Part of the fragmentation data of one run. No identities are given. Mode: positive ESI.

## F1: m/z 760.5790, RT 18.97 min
other peaks, below 15%: 186.0788. main peaks, above 15% of base peak: 184.0744 / 185.0780.

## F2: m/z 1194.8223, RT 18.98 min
other peaks, below 15%: 785.9811 / 786.8093 / 787.4850 / 842.1955 / 843.5216 / 895.9083 / 899.5352 / 953.1815. main peaks, above 15% of base peak: 563.2657 / 619.3179 / 675.3660 / 728.1626 / 729.2865 / 731.4080 / 784.4124 / 785.3175 / 840.8724 / 897.2537.

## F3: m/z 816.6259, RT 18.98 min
other peaks, below 15%: 630.6633 / 675.5373 / 756.5274. main peaks, above 15% of base peak: 631.5398 / 757.8964 / 758.5956.

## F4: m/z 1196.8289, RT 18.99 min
main peaks, above 15% of base peak: 219.1757 / 220.1791 / 563.2310 / 564.2343 / 565.2368 / 619.2942 / 620.2975 / 621.2998 / 675.3572 / 676.3601 / 677.3632 / 731.4203 / 732.4229 / 733.4265 / 788.4849 / 789.4890 / 845.5530 / 901.6158.

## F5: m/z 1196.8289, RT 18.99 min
main peaks, above 15% of base peak: 620.3458 / 675.4083 / 676.3956 / 729.1406 / 730.2244 / 731.3799 / 732.4359 / 733.4310 / 784.7133 / 785.6458 / 786.4008 / 787.2926 / 840.8302 / 841.4954 / 842.2787 / 843.2593 / 898.2554 / 899.3848.

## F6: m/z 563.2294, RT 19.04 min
other peaks, below 15%: 161.0942 / 189.0895 / 219.1067 / 297.1145 / 307.1795 / 349.2184 / 367.1734. main peaks, above 15% of base peak: 149.0560 / 159.0971 / 171.0922 / 201.0778 / 213.1077 / 231.1204 / 249.1312 / 379.1708 / 397.1880 / 415.1890 / 457.1884.

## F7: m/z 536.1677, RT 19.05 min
other peaks, below 15%: 91.0580 / 221.0857 / 223.0650 / 225.0445 / 239.0964 / 326.9671 / 341.0197 / 355.0728. main peaks, above 15% of base peak: 149.0458 / 167.0565 / 281.0527 / 299.0636 / 344.9784 / 359.0307 / 415.0392.

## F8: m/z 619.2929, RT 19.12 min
other peaks, below 15%: 149.0063 / 159.0781 / 163.0377 / 171.0365 / 201.0645 / 213.0669 / 287.0880 / 305.1660 / 379.1265 / 415.2353 / 453.2264. main peaks, above 15% of base peak: 205.0881 / 231.0864 / 249.0956 / 397.1294 / 457.1632 / 513.2329 / 563.2097.

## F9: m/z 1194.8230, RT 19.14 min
other peaks, below 15%: 727.8243 / 782.9514 / 787.4177 / 838.5347 / 842.1830 / 843.5838 / 895.5914 / 899.6516 / 952.7509 / 953.5565. main peaks, above 15% of base peak: 563.2903 / 619.3408 / 675.5041 / 729.1845 / 731.4801 / 785.0343 / 840.9594 / 897.0464.

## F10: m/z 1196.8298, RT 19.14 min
main peaks, above 15% of base peak: 219.1755 / 220.1779 / 563.2292 / 564.2338 / 565.2380 / 619.2956 / 620.2960 / 621.3054 / 675.3568 / 676.3582 / 677.3629 / 732.4210 / 733.4221 / 788.4782 / 789.4841 / 844.5447 / 845.5452 / 901.6110.

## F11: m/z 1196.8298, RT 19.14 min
main peaks, above 15% of base peak: 564.2619 / 620.3458 / 676.4288 / 677.3669 / 729.1354 / 730.2528 / 731.3701 / 732.4566 / 733.4495 / 785.1872 / 786.3082 / 787.3229 / 841.1965 / 842.2498 / 843.3225 / 897.4357 / 898.4958 / 899.4669.

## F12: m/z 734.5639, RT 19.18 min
other peaks, below 15%: 186.0510. main peaks, above 15% of base peak: 184.0613 / 185.0416.

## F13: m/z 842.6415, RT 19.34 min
other peaks, below 15%: 184.0835 / 625.4681 / 656.3685 / 657.5079 / 701.6999 / 741.5182 / 760.5674 / 782.4601 / 783.6056 / 796.5703. main peaks, above 15% of base peak: 784.6542.

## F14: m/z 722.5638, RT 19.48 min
other peaks, below 15%: 184.0950 / 186.0789 / 722.5602. main peaks, above 15% of base peak: 184.0745 / 185.0781.

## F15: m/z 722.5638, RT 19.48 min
other peaks, below 15%: 186.0891 / 598.5499 / 705.5065. main peaks, above 15% of base peak: 184.0904 / 185.0901.

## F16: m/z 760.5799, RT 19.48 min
other peaks, below 15%: 186.0788. main peaks, above 15% of base peak: 184.0744 / 185.0780.

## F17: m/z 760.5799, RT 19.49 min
other peaks, below 15%: 186.0528 / 478.2950 / 506.2870 / 701.6185 / 717.5757. main peaks, above 15% of base peak: 184.0551 / 185.0491.

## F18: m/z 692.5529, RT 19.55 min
other peaks, below 15%: 104.1075 / 184.0947 / 186.0787 / 692.5580. main peaks, above 15% of base peak: 184.0744 / 185.0780.

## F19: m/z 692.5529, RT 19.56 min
other peaks, below 15%: 186.0497 / 451.2841 / 452.4303 / 551.5032. main peaks, above 15% of base peak: 184.0274 / 185.0251.

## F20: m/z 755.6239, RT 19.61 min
other peaks, below 15%: 186.0789 / 755.6271. main peaks, above 15% of base peak: 184.0745 / 185.0780.

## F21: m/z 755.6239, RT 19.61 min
other peaks, below 15%: 186.0239 / 696.4692. main peaks, above 15% of base peak: 184.0310 / 185.0125.

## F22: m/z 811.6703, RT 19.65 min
other peaks, below 15%: 185.1209 / 186.1506 / 528.2554 / 529.2590 / 604.6475 / 605.6465 / 627.5133 / 714.0515 / 725.6193 / 729.6962 / 752.9133 / 767.5407 / 769.5742 / 794.5605. main peaks, above 15% of base peak: 184.0181 / 208.0353 / 714.7397 / 753.6229.

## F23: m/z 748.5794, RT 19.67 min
other peaks, below 15%: 186.0541. main peaks, above 15% of base peak: 184.0312 / 185.0089.

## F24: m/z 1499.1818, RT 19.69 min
other peaks, below 15%: 747.4233 / 752.7499 / 767.5895 / 929.5970 / 936.6621 / 1440.0645. main peaks, above 15% of base peak: 746.5071 / 753.5690 / 760.5195.

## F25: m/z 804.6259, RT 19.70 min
other peaks, below 15%: 95.0859 / 109.1020 / 125.0003 / 339.2913 / 475.2186 / 533.4387 / 605.5508 / 619.5655 / 663.5373. main peaks, above 15% of base peak: 184.0742.

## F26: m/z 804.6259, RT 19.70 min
other peaks, below 15%: 184.1057 / 631.5957 / 662.9005 / 681.6471 / 761.4654. main peaks, above 15% of base peak: 605.5416 / 619.5892 / 663.6005 / 745.8243 / 746.6068.

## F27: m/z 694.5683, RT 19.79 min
other peaks, below 15%: 184.0509 / 186.0790. main peaks, above 15% of base peak: 184.0745 / 185.0781.

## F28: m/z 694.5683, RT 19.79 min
other peaks, below 15%: 186.0853. main peaks, above 15% of base peak: 184.0683 / 185.0526.

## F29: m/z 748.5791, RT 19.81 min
other peaks, below 15%: 186.0786 / 364.2624 / 385.2753 / 748.5833. main peaks, above 15% of base peak: 184.0742 / 185.0777.

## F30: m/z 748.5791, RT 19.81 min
other peaks, below 15%: 185.0635 / 186.0736. main peaks, above 15% of base peak: 184.0622 / 364.2700 / 385.3083 / 730.5637.

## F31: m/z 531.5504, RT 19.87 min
other peaks, below 15%: 105.0013 / 259.3140 / 458.1637 / 513.5442. main peaks, above 15% of base peak: 271.3142 / 289.3246.

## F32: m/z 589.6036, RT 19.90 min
other peaks, below 15%: 135.1043 / 152.0067 / 152.8687 / 181.1178 / 191.1411 / 313.3129 / 342.1311 / 532.3982 / 533.7218 / 537.4654 / 546.3678 / 572.4954. main peaks, above 15% of base peak: 251.2005 / 265.2756 / 513.5649 / 514.2415 / 531.4374 / 571.5094.

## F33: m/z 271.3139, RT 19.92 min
other peaks, below 15%: 114.0952 / 130.1479 / 211.1964 / 228.2418. main peaks, above 15% of base peak: 95.0685 / 96.0588 / 107.0343 / 135.0993 / 165.1098 / 170.1897 / 181.2261.

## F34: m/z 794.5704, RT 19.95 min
other peaks, below 15%: 184.0132. main peaks, above 15% of base peak: 611.4910 / 735.3642 / 735.9816.

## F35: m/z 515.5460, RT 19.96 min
other peaks, below 15%: 242.3064 / 243.2803 / 289.3297 / 291.3607 / 483.7137 / 485.6627 / 495.6703. main peaks, above 15% of base peak: 290.3353 / 484.5908 / 496.5856 / 497.5508.

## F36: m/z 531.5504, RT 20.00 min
other peaks, below 15%: 105.0014 / 111.8597 / 184.0725 / 259.3148 / 301.3722 / 323.9993 / 336.7560 / 394.8657 / 445.2297 / 473.1965. main peaks, above 15% of base peak: 271.3145 / 289.3255.

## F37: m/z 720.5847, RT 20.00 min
other peaks, below 15%: 186.0789. main peaks, above 15% of base peak: 184.0745 / 185.0780.

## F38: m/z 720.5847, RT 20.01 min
other peaks, below 15%: 677.5563. main peaks, above 15% of base peak: 184.0211 / 185.0281 / 186.0400.

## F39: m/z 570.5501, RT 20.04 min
other peaks, below 15%: 121.1349 / 123.0638 / 125.1375 / 135.1333 / 137.0705 / 149.0972 / 151.1539 / 153.0925 / 172.1870 / 207.2283 / 283.2621 / 328.2692 / 496.6531. main peaks, above 15% of base peak: 225.1633 / 254.2784 / 272.3130.

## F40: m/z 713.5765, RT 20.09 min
other peaks, below 15%: 570.5574. main peaks, above 15% of base peak: 571.6601 / 572.5438.

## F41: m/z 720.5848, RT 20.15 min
other peaks, below 15%: 186.0788. main peaks, above 15% of base peak: 184.0743 / 185.0780.

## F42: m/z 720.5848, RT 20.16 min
other peaks, below 15%: 186.0133. main peaks, above 15% of base peak: 184.0088 / 185.0330.

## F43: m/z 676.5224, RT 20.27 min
other peaks, below 15%: 95.0860 / 97.1020 / 121.1019 / 122.1055 / 124.9385 / 135.1175 / 219.2122 / 237.2231 / 266.2858 / 267.2892 / 268.2928 / 364.2640 / 365.2663 / 366.2686 / 535.5137. main peaks, above 15% of base peak: 311.2597 / 312.2631 / 313.2660.

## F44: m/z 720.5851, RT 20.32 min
other peaks, below 15%: 186.0788 / 720.5849. main peaks, above 15% of base peak: 184.0744 / 185.0780.

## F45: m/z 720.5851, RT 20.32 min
other peaks, below 15%: 186.0132. main peaks, above 15% of base peak: 184.0199 / 185.0024.

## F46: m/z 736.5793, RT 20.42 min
other peaks, below 15%: 186.0788. main peaks, above 15% of base peak: 184.0744 / 185.0780.

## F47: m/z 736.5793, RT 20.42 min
other peaks, below 15%: 186.0335. main peaks, above 15% of base peak: 184.0196 / 185.0148.

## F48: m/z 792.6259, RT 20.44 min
other peaks, below 15%: 184.0112 / 605.6559 / 606.6838 / 664.3423 / 733.5213 / 748.8378 / 749.5701. main peaks, above 15% of base peak: 607.6044 / 651.5104 / 734.5118 / 774.5602.

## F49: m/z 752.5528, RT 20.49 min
other peaks, below 15%: 266.2943 / 267.2790 / 361.2593 / 362.2596 / 363.3625 / 611.5431 / 693.5825 / 709.4948. main peaks, above 15% of base peak: 364.2931 / 365.2795 / 366.2745 / 387.3143 / 388.3112 / 389.3193 / 390.2983 / 391.2868 / 392.3184 / 734.5026.

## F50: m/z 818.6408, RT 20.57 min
other peaks, below 15%: 480.4386 / 578.4651 / 633.6910. main peaks, above 15% of base peak: 184.0467 / 677.5809 / 760.5521.

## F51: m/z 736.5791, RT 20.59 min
other peaks, below 15%: 186.0788. main peaks, above 15% of base peak: 184.0744 / 185.0780.

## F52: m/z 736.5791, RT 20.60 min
other peaks, below 15%: 186.0572. main peaks, above 15% of base peak: 184.0365 / 185.0545.

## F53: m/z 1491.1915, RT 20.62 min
other peaks, below 15%: 713.6598 / 730.6683 / 774.5771 / 863.8262 / 942.3805. main peaks, above 15% of base peak: 731.6362 / 760.6127 / 943.6172.

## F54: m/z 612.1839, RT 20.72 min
other peaks, below 15%: 91.0578 / 167.0563 / 223.0820 / 241.0930 / 286.0111 / 402.9847 / 417.0372 / 420.9952. main peaks, above 15% of base peak: 149.0457 / 221.0856 / 239.0962 / 285.0110 / 287.0087 / 299.0633 / 301.0609 / 355.0717 / 356.0724 / 357.0697.

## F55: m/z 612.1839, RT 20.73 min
other peaks, below 15%: 221.1108 / 223.0842 / 267.0526 / 269.0656 / 281.1021 / 283.0927 / 373.1154 / 417.0396 / 491.1442 / 579.2132 / 595.1848. main peaks, above 15% of base peak: 355.1097 / 356.1243 / 357.1193.

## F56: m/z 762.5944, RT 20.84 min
other peaks, below 15%: 186.0488 / 378.2909 / 385.2689 / 744.5736. main peaks, above 15% of base peak: 184.0407 / 185.0375.

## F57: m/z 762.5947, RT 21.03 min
other peaks, below 15%: 186.0788. main peaks, above 15% of base peak: 184.0744 / 185.0779.

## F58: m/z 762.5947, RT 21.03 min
other peaks, below 15%: 186.0661 / 441.3429 / 506.2574 / 719.6019. main peaks, above 15% of base peak: 184.0330 / 185.0273.

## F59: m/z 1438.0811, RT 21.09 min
other peaks, below 15%: 420.1506 / 806.6185 / 1275.8829. main peaks, above 15% of base peak: 577.5973 / 578.4767 / 579.6259 / 718.6333 / 719.3535 / 720.5621.

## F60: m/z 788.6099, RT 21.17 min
other peaks, below 15%: 186.0150 / 506.2921. main peaks, above 15% of base peak: 184.0391 / 185.0209.

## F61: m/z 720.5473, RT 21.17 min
other peaks, below 15%: 184.0374 / 577.5444. main peaks, above 15% of base peak: 578.6556 / 579.5282.

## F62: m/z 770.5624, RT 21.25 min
other peaks, below 15%: 627.5610. main peaks, above 15% of base peak: 184.0602 / 628.6256 / 629.5726.

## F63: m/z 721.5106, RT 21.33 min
other peaks, below 15%: 185.0272 / 280.2569 / 580.5704. main peaks, above 15% of base peak: 184.0345.

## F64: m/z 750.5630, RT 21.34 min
other peaks, below 15%: 146.9828 / 164.0099 / 186.0789. main peaks, above 15% of base peak: 184.0745 / 185.0781.

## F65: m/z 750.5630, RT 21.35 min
other peaks, below 15%: 186.0592 / 359.2182 / 364.3245 / 386.2354 / 387.3068 / 390.3279 / 392.2746 / 607.4094 / 608.5505 / 651.4590 / 707.4503 / 732.5711. main peaks, above 15% of base peak: 184.0094 / 184.9954 / 625.4865 / 626.5034 / 663.3696 / 706.4841.

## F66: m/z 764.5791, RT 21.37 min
other peaks, below 15%: 184.0995 / 280.3344 / 361.2346 / 623.4705 / 663.2859. main peaks, above 15% of base peak: 378.2646 / 387.2839 / 404.3068 / 746.4882.

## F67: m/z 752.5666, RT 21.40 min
other peaks, below 15%: 184.1017 / 693.5212 / 709.5870. main peaks, above 15% of base peak: 363.2870 / 364.2800 / 389.3845 / 390.3170 / 611.5532 / 734.5692.

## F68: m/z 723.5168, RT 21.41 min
other peaks, below 15%: 123.0359 / 133.0863 / 187.0809 / 311.7976 / 368.2154 / 559.4361 / 608.3965 / 634.8748 / 680.4720. main peaks, above 15% of base peak: 120.9667 / 146.9825 / 184.0740 / 185.0780 / 186.0785 / 577.5204 / 599.5037 / 603.5380 / 625.5201.

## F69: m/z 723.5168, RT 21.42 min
other peaks, below 15%: 184.1554 / 185.1575 / 186.1291 / 603.6207 / 608.5137 / 680.5873 / 705.6468 / 706.5261. main peaks, above 15% of base peak: 599.5173 / 625.5380 / 664.3589.

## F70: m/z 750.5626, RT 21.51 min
other peaks, below 15%: 146.9828 / 186.0791 / 387.2908 / 626.5261 / 707.5056. main peaks, above 15% of base peak: 184.0745 / 185.0782.

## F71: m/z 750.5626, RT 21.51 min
other peaks, below 15%: 186.1510 / 511.6899 / 535.7130 / 604.8816 / 609.6654 / 627.6479 / 662.7130 / 691.6201 / 732.5246. main peaks, above 15% of base peak: 184.1237 / 185.1329 / 390.4147 / 392.3563 / 626.6931 / 652.7729 / 663.6197 / 707.5880 / 721.5677.

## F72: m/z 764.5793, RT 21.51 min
other peaks, below 15%: 91.0542 / 93.0699 / 95.0856 / 102.1283 / 109.1012 / 119.0857 / 121.1015 / 131.0860 / 146.9826 / 185.0782 / 186.0792 / 280.3005 / 359.2593 / 378.2785 / 406.3108 / 640.5411. main peaks, above 15% of base peak: 184.0744 / 387.2915.

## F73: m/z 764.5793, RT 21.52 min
other peaks, below 15%: 185.1217 / 280.2639 / 392.1824 / 462.4001 / 579.5312 / 623.5543 / 663.5208 / 721.5456 / 734.6785 / 742.5980. main peaks, above 15% of base peak: 184.0294 / 359.3213 / 378.2529 / 387.3338 / 404.2408 / 406.3001 / 640.5442 / 746.5762.

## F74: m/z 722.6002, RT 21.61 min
other peaks, below 15%: 186.0788. main peaks, above 15% of base peak: 184.0745 / 185.0780.

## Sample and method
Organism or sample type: Homo sapiens
Instrument: LTQ Orbitrap Velos
This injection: time: 48 h; strain: HEK293T; material: cells; treatment: viral protein NSP2 plasmid
Study: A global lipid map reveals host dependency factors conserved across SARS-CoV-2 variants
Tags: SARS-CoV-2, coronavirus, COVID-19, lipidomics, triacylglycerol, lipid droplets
